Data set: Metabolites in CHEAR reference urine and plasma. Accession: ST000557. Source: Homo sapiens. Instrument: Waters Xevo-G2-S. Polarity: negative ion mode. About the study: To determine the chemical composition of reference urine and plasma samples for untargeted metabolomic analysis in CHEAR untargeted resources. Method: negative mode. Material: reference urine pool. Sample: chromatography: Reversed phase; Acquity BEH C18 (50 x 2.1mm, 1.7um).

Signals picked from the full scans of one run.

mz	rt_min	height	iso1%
290.794	5.88	3.2e3	-
298.825	5.89	3.2e4	-
494.709	5.89	3.2e4	-
336.860	5.89	3.0e4	-
180.900	5.89	2.9e4	-
400.745	5.89	2.6e4	-
394.788	5.89	2.6e4	-
168.890	5.89	2.2e4	-
296.821	5.89	2.2e4	-
276.852	5.89	2.2e4	-
186.857	5.89	1.9e4	-
136.910	5.89	1.8e4	-
102.949	5.89	1.8e4	-
194.890	5.89	1.1e4	-
340.821	5.89	1.1e4	-
332.789	5.89	1.1e4	-
230.847	5.89	1.0e4	-
488.745	5.89	9.3e3	-
442.751	5.89	9.2e3	-
150.900	5.89	9.1e3	-
182.897	5.89	8.2e3	-
270.830	5.89	7.8e3	-
328.825	5.89	7.2e3	-
482.788	5.89	6.3e3	-
346.776	5.89	6.2e3	-
414.747	5.89	5.8e3	-
138.908	5.89	4.7e3	-
188.934	5.89	4.5e3	-
334.864	5.89	4.3e3	-
144.943	5.89	4.0e3	-
192.929	5.89	3.2e3	-
288.796	5.91	4.3e3	-
778.265	5.91	3.3e3	-
323.146	5.93	2.7e4	15
711.221	5.93	2.3e4	-
462.757	5.93	1.5e4	-
414.803	5.93	8.8e3	-
410.799	5.93	5.6e3	-
934.279	5.95	2.7e4	33
304.909	5.95	2.3e4	-
266.877	5.95	1.6e4	-
882.326	5.95	1.4e4	-
836.308	5.95	1.2e4	-
128.878	5.95	1.1e4	-
421.118	5.95	7.2e3	-
701.190	5.95	7.1e3	-
260.919	5.95	5.9e3	-
306.908	5.95	5.9e3	-
426.846	5.95	4.5e3	-
456.804	5.95	4.1e3	-
685.107	5.95	3.7e3	-
126.881	5.96	1.5e4	-
587.134	5.96	1.0e4	28
391.123	5.98	5.2e3	-
262.873	5.98	3.3e3	-
210.943	6.00	1.8e4	-
136.940	6.00	1.3e4	16
264.903	6.00	1.1e4	-
394.896	6.00	1.0e4	35
506.878	6.00	8.5e3	-
514.837	6.00	7.7e3	-
520.794	6.00	6.0e3	-
541.058	6.00	5.9e3	-
563.029	6.00	4.7e3	-
507.878	6.00	4.6e3	-
333.883	6.00	3.7e3	-
198.897	6.00	3.6e3	-
348.898	6.00	3.5e3	-
321.843	6.00	3.5e3	-
701.757	6.00	3.2e3	-
259.895	6.00	3.2e3	-
532.796	6.00	3.2e3	-
398.857	6.02	3.3e4	-
382.851	6.02	2.1e4	28
400.854	6.02	1.9e4	31
392.898	6.02	1.7e4	-
148.949	6.02	1.3e4	17
296.872	6.02	1.3e4	-
386.940	6.02	1.2e4	41
286.870	6.02	1.1e4	-
518.802	6.02	7.8e3	-
115.990	6.02	7.5e3	-
405.814	6.02	5.6e3	-
468.837	6.02	5.2e3	-
270.884	6.02	4.8e3	-
234.924	6.02	4.6e3	-
500.917	6.02	4.0e3	-
452.835	6.02	3.9e3	-
538.832	6.02	3.6e3	-
467.839	6.02	3.6e3	-
702.755	6.02	3.2e3	-
284.873	6.03	2.5e4	-
399.857	6.03	1.5e4	-
512.837	6.03	9.6e3	-
285.873	6.03	8.9e3	-
393.899	6.03	8.3e3	-
466.842	6.03	7.8e3	-
508.877	6.03	5.7e3	-
315.879	6.03	5.6e3	-
436.814	6.03	4.7e3	-
582.818	6.03	3.6e3	-
224.905	6.03	3.3e3	-
86.994	6.03	3.2e3	-
502.924	6.03	3.2e3	-
216.900	6.05	2.7e4	9
312.872	6.05	1.9e4	-
192.939	6.05	1.1e4	16
406.813	6.05	9.0e3	-
513.840	6.05	5.7e3	-
232.923	6.05	4.9e3	-
130.984	6.05	4.8e3	-
322.847	6.05	4.4e3	-
338.823	6.05	4.3e3	-
520.783	6.05	3.8e3	-
452.815	6.05	3.4e3	-
208.898	6.05	3.2e3	-
120.945	6.07	2.2e4	-
404.817	6.07	1.3e4	-
384.850	6.07	9.0e3	-
116.986	6.07	6.9e3	-
172.868	6.07	6.4e3	-
282.914	6.07	4.3e3	-
438.767	6.07	4.2e3	-
348.901	6.07	3.5e3	-
336.831	6.07	3.2e3	-
408.808	6.07	3.2e3	-
194.931	6.08	6.0e3	-
964.345	6.08	4.9e3	-
700.187	6.10	4.7e3	-
378.850	6.10	4.7e3	-
122.943	6.10	4.5e3	-
218.884	6.10	4.5e3	-
316.861	6.10	3.8e3	-
156.903	6.10	3.8e3	-
502.787	6.10	3.4e3	-
546.791	6.10	3.4e3	-
964.304	6.10	3.3e3	-
458.782	6.12	4.4e3	-
154.891	6.12	4.3e3	-
217.900	6.12	3.9e3	-
278.852	6.12	3.6e3	-
608.161	6.13	1.1e4	-
212.936	6.13	5.6e3	-
544.787	6.13	5.6e3	-
570.776	6.13	4.1e3	-
302.838	6.13	3.7e3	-
416.817	6.13	3.7e3	-
430.807	6.15	2.0e4	35
296.869	6.15	1.3e4	-
268.882	6.15	9.3e3	-
424.847	6.15	9.0e3	-
154.907	6.15	7.2e3	-
336.849	6.15	5.7e3	-
450.819	6.15	5.2e3	-
238.879	6.15	5.0e3	-
436.821	6.15	5.0e3	-
313.876	6.15	4.0e3	-
250.859	6.15	3.8e3	-
435.815	6.15	3.5e3	-
121.946	6.15	3.5e3	-
333.877	6.15	3.4e3	-
341.001	6.15	3.4e3	-
416.801	6.15	3.2e3	-
170.871	6.17	9.1e3	-
246.893	6.17	4.7e3	-
384.864	6.17	3.3e3	-
263.907	6.18	7.5e3	-
456.791	6.18	7.3e3	-
550.759	6.18	4.6e3	-
538.823	6.18	3.9e3	-
337.824	6.18	3.5e3	-
492.833	6.18	3.4e3	-
314.873	6.20	2.8e4	-
450.828	6.20	8.2e3	30
384.843	6.20	7.2e3	-
438.761	6.20	5.8e3	-
498.791	6.20	5.3e3	-
305.910	6.20	5.1e3	-
383.859	6.20	4.2e3	-
552.747	6.20	3.9e3	-
316.868	6.22	5.7e3	-
338.826	6.22	4.5e3	-
689.228	6.24	1.9e4	-
964.327	6.26	5.6e3	-
426.841	6.26	3.2e3	-
841.287	6.27	1.1e4	-
893.260	6.27	1.0e4	-
364.839	6.27	7.9e3	-
437.768	6.27	3.2e3	-
914.306	6.29	8.9e3	-
317.825	6.29	6.1e3	-
450.837	6.29	5.8e3	-
238.877	6.29	4.1e3	-
384.806	6.31	3.6e3	-
336.834	6.31	3.3e3	-
436.768	6.32	1.1e4	-
424.849	6.32	7.1e3	-
268.874	6.32	5.2e3	-
482.786	6.32	4.4e3	-
348.827	6.32	3.4e3	-
